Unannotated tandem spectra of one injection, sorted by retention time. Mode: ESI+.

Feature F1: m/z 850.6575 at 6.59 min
#Ion m/z	Abund
184.0720	11.3
735.5798	7.3
749.5254	4.2
792.5854	100.0

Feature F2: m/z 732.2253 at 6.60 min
#Ion m/z	Abund
184.0725	100.0
185.0755	18.1
714.6014	5.0

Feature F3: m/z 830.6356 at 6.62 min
#Ion m/z	Abund
184.0726	10.6
771.5026	4.6
772.5846	100.0

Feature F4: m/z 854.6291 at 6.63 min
#Ion m/z	Abund
184.0724	8.5
796.5814	100.0
854.6364	51.6

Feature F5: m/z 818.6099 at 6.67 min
#Ion m/z	Abund
184.0728	19.4
760.5839	100.0
818.6100	82.1

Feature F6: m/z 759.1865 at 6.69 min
#Ion m/z	Abund
184.0730	100.0
185.0758	20.5
186.0766	4.8

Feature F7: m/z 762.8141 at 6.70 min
#Ion m/z	Abund
124.9995	7.6
184.0721	100.0
185.0749	57.8
186.0767	35.9
760.1604	14.8

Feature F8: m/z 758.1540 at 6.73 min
#Ion m/z	Abund
184.0732	100.0
185.0758	9.3

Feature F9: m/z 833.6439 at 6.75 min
#Ion m/z	Abund
184.0730	90.8
760.5850	5.4
831.9401	6.5
833.6483	100.0

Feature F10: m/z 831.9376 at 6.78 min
#Ion m/z	Abund
184.0732	46.0
185.0765	4.5
649.5177	10.4
773.5141	13.9
810.6034	67.5
811.5999	100.0
812.6053	20.2

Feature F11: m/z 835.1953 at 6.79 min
#Ion m/z	Abund
125.0001	7.9
184.0730	100.0
185.0754	24.6
832.9398	12.1

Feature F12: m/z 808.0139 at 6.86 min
#Ion m/z	Abund
184.0731	32.1
625.5184	11.3
749.5085	17.8
786.5991	86.5
787.6037	100.0
788.6064	34.6

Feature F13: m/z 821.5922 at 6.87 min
#Ion m/z	Abund
184.0726	24.4
649.5192	11.0
773.5119	13.0
810.5953	100.0
811.6030	13.0

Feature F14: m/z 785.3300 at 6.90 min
#Ion m/z	Abund
184.0732	100.0
185.0777	13.1
783.5753	4.2

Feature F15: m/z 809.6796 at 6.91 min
#Ion m/z	Abund
184.0732	100.0
604.5396	5.9
625.5176	5.4
626.5207	25.9
749.5099	5.7
750.5121	37.9
786.5988	22.0
787.6056	4.8
791.6429	5.1
807.0500	4.0

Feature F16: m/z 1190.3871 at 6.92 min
#Ion m/z	Abund
184.0721	4.9
749.5050	6.6
786.6008	73.6
787.6080	9.3
808.5829	100.0
809.5834	12.7
1190.3885	24.3

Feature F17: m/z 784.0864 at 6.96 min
#Ion m/z	Abund
184.0729	100.0
185.0754	6.4
782.5620	4.1

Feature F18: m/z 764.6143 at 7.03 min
#Ion m/z	Abund
184.0724	9.0
579.5333	100.0
623.5380	9.3
764.6078	64.4

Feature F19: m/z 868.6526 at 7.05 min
#Ion m/z	Abund
184.0728	12.9
810.5992	100.0
812.6118	15.1
868.6575	74.9

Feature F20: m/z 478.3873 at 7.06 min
#Ion m/z	Abund
88.1122	100.0
371.1044	11.4
478.3937	70.6

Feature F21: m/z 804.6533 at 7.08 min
#Ion m/z	Abund
184.0728	13.9
635.5468	4.1
746.6055	100.0
804.6447	50.2

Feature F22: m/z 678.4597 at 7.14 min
#Ion m/z	Abund
493.2505	4.6
537.5232	18.7
549.3127	10.2
605.3760	15.9
618.1864	8.7
661.4388	100.0

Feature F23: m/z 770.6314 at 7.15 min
#Ion m/z	Abund
184.0730	100.0
629.5504	25.0
759.6374	8.9
762.5987	73.4

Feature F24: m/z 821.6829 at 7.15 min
#Ion m/z	Abund
184.0726	22.7
762.5995	8.8
763.6055	100.0

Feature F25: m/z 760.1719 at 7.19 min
#Ion m/z	Abund
184.0727	100.0
185.0757	13.5
742.6335	4.5

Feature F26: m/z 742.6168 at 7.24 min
#Ion m/z	Abund
184.0727	19.7
562.5508	1.1
601.5162	1.3
699.4816	0.9
724.6095	2.0
742.6099	100.0

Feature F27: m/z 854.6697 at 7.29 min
#Ion m/z	Abund
184.0722	15.5
576.5161	3.7
753.5515	4.7
794.6157	8.3
796.6184	63.7
811.5569	2.7
851.9383	2.7
854.6646	100.0

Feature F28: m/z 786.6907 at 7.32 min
#Ion m/z	Abund
125.0001	5.0
184.0727	100.0
185.0757	38.6
768.6463	16.5
784.1436	8.8

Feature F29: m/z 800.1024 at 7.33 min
#Ion m/z	Abund
184.0728	100.0
185.0772	5.8
628.5330	6.0
637.5434	5.0
638.6089	9.7
659.5325	9.3
659.5729	4.9
677.5491	4.3
742.6148	4.4
751.5006	4.3
751.5215	4.2
757.5197	28.4
765.5253	4.4
788.6183	65.4
789.6221	65.5
790.6146	5.8
791.6574	5.6
800.1069	28.6

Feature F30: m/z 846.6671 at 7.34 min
#Ion m/z	Abund
184.0724	10.3
788.6164	100.0
846.6616	38.2

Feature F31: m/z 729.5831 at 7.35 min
#Ion m/z	Abund
307.2939	5.3
308.3029	4.8
337.2732	100.0
338.2761	95.8
392.2921	57.2
393.2944	53.8
460.2846	6.8
461.2842	8.7
587.5443	4.0
588.5386	65.7
711.5495	6.6

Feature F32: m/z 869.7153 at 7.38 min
#Ion m/z	Abund
184.0730	11.7
782.5718	4.0
811.6640	100.0

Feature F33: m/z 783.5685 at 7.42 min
#Ion m/z	Abund
184.0727	72.5
185.0761	8.5
264.2679	15.3
265.2728	9.8
585.5819	13.2
602.5797	4.5
603.5886	49.7
621.5924	4.8
640.5720	15.2
641.5743	15.8
642.5810	80.5
724.5455	4.9
724.5721	5.9
765.6432	100.0

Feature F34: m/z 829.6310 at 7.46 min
#Ion m/z	Abund
184.0733	74.5
638.5742	11.6
638.6053	9.9
639.5677	9.3
646.4916	8.9
653.5504	15.6
762.5551	9.7
762.5794	14.8
763.5706	12.9
769.5330	15.8
770.4701	8.7
770.5452	19.6
770.6046	16.4
777.5406	17.1
821.6530	100.0
822.6472	50.4
822.6768	32.0
823.6686	11.5

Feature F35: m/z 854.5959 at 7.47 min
#Ion m/z	Abund
184.0715	6.0
219.1731	5.4
436.3044	4.5
671.6122	22.4
794.5502	4.6
794.5923	2.5
795.5017	7.2
795.6080	46.5
796.5328	2.6
796.6263	31.8
818.5281	3.4
821.6440	4.0
822.6323	3.4
854.5959	100.0

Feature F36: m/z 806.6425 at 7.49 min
#Ion m/z	Abund
184.0726	31.2
185.0758	1.3
665.5855	8.8
747.4827	2.1
747.6045	1.5
748.6216	30.3
804.1008	1.4
806.6508	100.0

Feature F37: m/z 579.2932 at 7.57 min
#Ion m/z	Abund
301.1407	100.0
579.2932	20.5

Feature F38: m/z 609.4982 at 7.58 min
#Ion m/z	Abund
59.0622	10.0
221.0853	10.6
266.9911	4.8
267.0046	6.4
281.0519	17.2
314.1497	3.1
339.2904	3.7
355.0709	71.5
400.9923	10.3
415.0342	6.5
609.5007	100.0

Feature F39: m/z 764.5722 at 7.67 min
#Ion m/z	Abund
101.1081	1.5
102.1278	8.0
495.2592	1.9
551.3325	3.3
579.5300	20.0
607.3901	4.6
623.5754	4.0
663.4534	15.9
764.5722	100.0

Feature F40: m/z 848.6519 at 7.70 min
#Ion m/z	Abund
184.0727	14.3
790.6337	60.6
848.6569	100.0

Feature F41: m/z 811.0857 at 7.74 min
#Ion m/z	Abund
184.0727	11.7
626.5848	12.0
627.5854	60.2
628.5885	10.2
750.5761	12.4
751.5816	100.0
752.5864	26.0
787.6703	9.3

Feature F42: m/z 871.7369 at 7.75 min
#Ion m/z	Abund
184.0732	13.6
813.6855	100.0
871.7396	21.4

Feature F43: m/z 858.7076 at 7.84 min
#Ion m/z	Abund
184.0721	8.3
696.6476	4.3
800.6512	100.0
858.7007	34.1

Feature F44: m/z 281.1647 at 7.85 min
#Ion m/z	Abund
122.0310	4.8
149.0231	58.4
150.0267	81.5
151.0279	100.0
205.0861	4.9
206.0895	8.9
207.0902	17.2
281.1637	20.8

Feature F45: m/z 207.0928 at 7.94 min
#Ion m/z	Abund
62.9797	6.2
150.0208	28.7
165.0594	20.1
165.9612	100.0
190.0767	21.6

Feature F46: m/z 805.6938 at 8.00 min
#Ion m/z	Abund
143.1535	1.4
184.0719	10.6
185.0746	4.0
186.0804	2.6
370.3568	1.3
385.2708	1.3
413.2602	2.4
414.2687	4.7
415.2633	1.5
415.2775	3.2
622.4792	3.6
622.5060	1.3
642.5943	2.4
746.4709	2.2
747.6156	1.5
762.5486	7.7
801.6821	1.8
805.6832	100.0

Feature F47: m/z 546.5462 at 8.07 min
#Ion m/z	Abund
89.0597	4.4
133.0826	3.2
151.0962	33.3
333.2956	1.4
333.3142	1.4
335.2444	1.4
347.3253	2.8
428.3756	4.1
488.4206	4.7
529.3503	3.4
529.3768	6.6
529.8886	1.7
546.5475	100.0

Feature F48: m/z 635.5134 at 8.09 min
#Ion m/z	Abund
59.0634	19.7
167.0674	17.6
369.3649	16.1
425.3524	13.0
427.3675	34.7
428.3535	20.5
428.3722	61.1
431.3492	26.9
431.3640	25.7
443.3603	26.5
487.4195	100.0
488.4086	29.3
488.4298	72.2
489.3951	18.6
489.4110	12.8
503.4113	81.9
546.4713	40.7
618.4155	15.7

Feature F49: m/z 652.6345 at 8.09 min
#Ion m/z	Abund
59.0616	7.2
88.1129	2.0
282.2795	2.2
301.1359	0.6
301.1526	2.4
537.5266	1.2
565.5493	0.8
565.5648	1.7
576.5770	2.1
634.6273	13.0
652.6381	100.0

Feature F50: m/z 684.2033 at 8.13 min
#Ion m/z	Abund
147.0630	1.1
207.0311	1.7
221.0835	4.1
267.0019	1.5
281.0485	2.8
341.0182	13.1
355.0686	9.6
400.9839	1.4
429.0879	25.7
616.1712	1.5
666.6376	1.1
684.2025	100.0

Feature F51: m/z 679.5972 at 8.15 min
#Ion m/z	Abund
59.0629	49.7
88.1159	4.0
262.2541	2.8
310.2744	2.3
369.3502	10.3
401.1651	3.5
581.5202	5.2
581.5398	5.2
602.5925	13.9
603.5991	3.7
617.1732	4.3
618.0185	4.3
618.2010	2.2
619.1818	23.8
662.4387	7.3
662.6613	3.4
663.4300	2.2
679.5963	100.0

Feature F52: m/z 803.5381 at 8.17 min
#Ion m/z	Abund
184.0727	100.0
185.0759	7.6
413.2665	94.9
803.5484	50.0

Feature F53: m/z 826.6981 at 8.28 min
#Ion m/z	Abund
184.0716	22.0
548.5087	4.8
601.5256	4.3
646.6557	5.1
654.5968	4.7
654.6196	5.6
664.6620	4.2
767.5191	4.3
778.6145	15.1
797.6703	6.2
809.6094	8.5
815.6937	100.0
816.7126	9.4

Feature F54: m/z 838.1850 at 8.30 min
#Ion m/z	Abund
654.6133	27.2
655.6168	39.1
778.6092	39.9
779.6097	100.0
838.1802	7.5

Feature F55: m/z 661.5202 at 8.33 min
#Ion m/z	Abund
59.0613	9.8
271.1115	5.6
301.1411	100.0
369.3428	7.8
369.3543	4.1
383.1429	25.6
383.3260	13.3
579.2894	13.0
643.6257	5.0

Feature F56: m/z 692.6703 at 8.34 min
#Ion m/z	Abund
301.1401	30.6
302.1421	19.3
413.2643	67.8
414.2699	100.0
692.6607	26.2

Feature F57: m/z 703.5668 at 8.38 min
#Ion m/z	Abund
184.0731	6.5
317.2072	1.1
333.2084	1.1
334.2092	1.0
335.2252	4.8
369.3521	15.7
616.1774	0.8
643.2474	1.2
643.4944	0.7
685.5637	0.8
685.7000	0.7
686.5810	1.3
703.5650	100.0

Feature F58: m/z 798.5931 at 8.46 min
#Ion m/z	Abund
149.0225	13.4
167.0332	4.7
279.1598	9.2
391.2836	100.0
408.3048	5.1

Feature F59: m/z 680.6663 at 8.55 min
#Ion m/z	Abund
59.0628	9.8
369.3473	3.6
495.2607	10.3
551.3280	10.6
607.3929	17.4
663.4526	62.5
680.6664	100.0

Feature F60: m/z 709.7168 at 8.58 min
#Ion m/z	Abund
88.1120	16.2
264.2672	1.4
428.3498	2.0
430.2287	2.0
430.3634	0.8
442.3048	1.8
445.3764	1.3
586.5687	1.2
593.5112	1.2
594.5189	6.1
604.6042	12.2
604.6566	1.3
622.5912	1.4
622.6225	3.5
664.4571	2.5
709.7166	100.0

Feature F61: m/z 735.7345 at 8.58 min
#Ion m/z	Abund
59.0611	1.3
88.1128	18.3
184.0708	2.1
264.2626	1.3
351.2247	0.8
351.2495	0.9
367.2444	2.4
370.3510	1.3
370.3686	0.8
630.6102	12.3
648.6200	5.2
648.6718	1.4
700.5492	1.3
700.5987	1.7
718.6595	1.3
733.3714	1.1
735.7329	100.0

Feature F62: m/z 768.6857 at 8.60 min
#Ion m/z	Abund
88.1126	13.0
184.0697	0.8
282.2805	1.7
389.3038	1.1
467.3820	0.5
579.5303	2.0
579.5491	0.8
604.4283	0.6
627.5334	1.0
644.4612	0.6
686.4645	0.9
751.5385	0.7
768.6834	100.0

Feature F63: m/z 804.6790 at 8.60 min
#Ion m/z	Abund
184.0717	6.4
369.3495	3.4
413.2672	60.5
414.2700	56.2
703.5650	5.7
744.4917	2.9
745.4671	4.2
804.6764	100.0

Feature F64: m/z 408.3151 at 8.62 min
#Ion m/z	Abund
113.1334	5.0
149.0229	100.0
167.0329	18.5
279.1600	11.7
391.2826	75.8

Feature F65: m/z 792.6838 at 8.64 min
#Ion m/z	Abund
88.1118	7.6
184.0779	0.8
310.3092	10.5
385.2692	6.7
493.3818	7.1
493.4038	2.4
495.4022	1.4
519.3967	1.1
603.5161	2.0
603.5445	3.9
607.5594	2.2
607.5933	0.8
641.5318	1.3
641.5461	1.2
775.6161	1.8
775.6520	1.2
790.1671	1.8
792.6785	100.0

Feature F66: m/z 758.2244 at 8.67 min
#Ion m/z	Abund
147.0652	1.2
184.0721	25.7
221.0845	1.9
281.0504	9.7
341.0155	4.4
355.0696	3.0
415.0351	2.8
429.0876	6.2
503.1096	8.7
758.2167	100.0

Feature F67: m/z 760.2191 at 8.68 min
#Ion m/z	Abund
59.0625	1.9
184.0719	27.7
281.0494	6.6
282.0475	2.4
283.0490	3.4
341.0239	2.0
343.0112	2.2
355.0761	2.1
356.0673	1.6
369.3443	1.8
415.0341	1.9
417.0296	1.7
429.0806	2.2
430.0886	2.1
431.0850	2.8
505.1051	5.0
619.5900	2.8
760.2138	100.0

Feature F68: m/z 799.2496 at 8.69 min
#Ion m/z	Abund
59.0615	6.5
149.0213	25.3
150.0263	6.7
167.0325	6.9
184.0728	11.1
261.1490	4.6
279.1545	12.2
391.2827	100.0
392.2865	79.9
521.4809	4.8
717.6634	5.7
737.4264	11.5
737.4495	5.1
799.2456	94.0

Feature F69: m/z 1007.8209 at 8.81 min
#Ion m/z	Abund
282.2776	12.5
611.5345	6.9
648.5030	5.4
722.5020	4.9
727.5546	17.9
728.5657	64.6
729.5695	100.0
990.7302	13.3
990.7852	29.2
1007.8348	18.2

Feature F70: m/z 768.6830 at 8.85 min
#Ion m/z	Abund
88.1118	7.7
89.1152	0.6
310.3093	0.6
467.3712	12.8
495.4024	8.3
579.5349	11.6
620.5131	0.7
627.5242	0.6
627.5558	1.0
686.4444	0.5
766.2397	0.8
768.6761	100.0

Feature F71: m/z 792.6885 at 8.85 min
#Ion m/z	Abund
88.1121	13.7
308.2986	0.6
334.3067	1.1
369.3541	1.2
607.5618	1.9
607.5861	0.6
651.5157	1.0
775.6103	1.6
792.6818	100.0

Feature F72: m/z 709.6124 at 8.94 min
#Ion m/z	Abund
59.0619	100.0
88.1116	22.7
165.0893	14.0
341.2142	40.6
343.2238	14.2
410.3298	10.5
427.3563	53.4
429.3742	38.2
430.2327	11.2
431.2458	11.2
445.3672	54.5
594.5210	35.7
604.5265	10.6
632.6368	31.9
633.6259	13.0
633.6469	11.4
668.2358	11.1
691.6741	33.4

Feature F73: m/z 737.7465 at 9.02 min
#Ion m/z	Abund
59.0631	1.5
88.1126	19.6
178.9992	0.9
264.2748	1.1
431.2776	1.2
432.2834	2.1
579.5364	7.3
614.6140	1.2
632.6304	12.8
650.6436	5.1
677.5148	1.2
684.5679	1.3
702.5751	7.9
720.5233	5.5
720.5908	3.0
737.7470	100.0

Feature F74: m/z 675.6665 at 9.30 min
#Ion m/z	Abund
360.3510	35.8
638.5900	4.7
640.6273	100.0
641.6877	7.1
642.0911	10.1
642.2886	12.2
642.4783	11.0
642.6675	18.9
658.6385	8.4
675.6651	9.5

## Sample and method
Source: Mus musculus
Sample: strain: C57BL/6; time: 16 weeks of age; treatment: high-fat diet; material: plasma
Data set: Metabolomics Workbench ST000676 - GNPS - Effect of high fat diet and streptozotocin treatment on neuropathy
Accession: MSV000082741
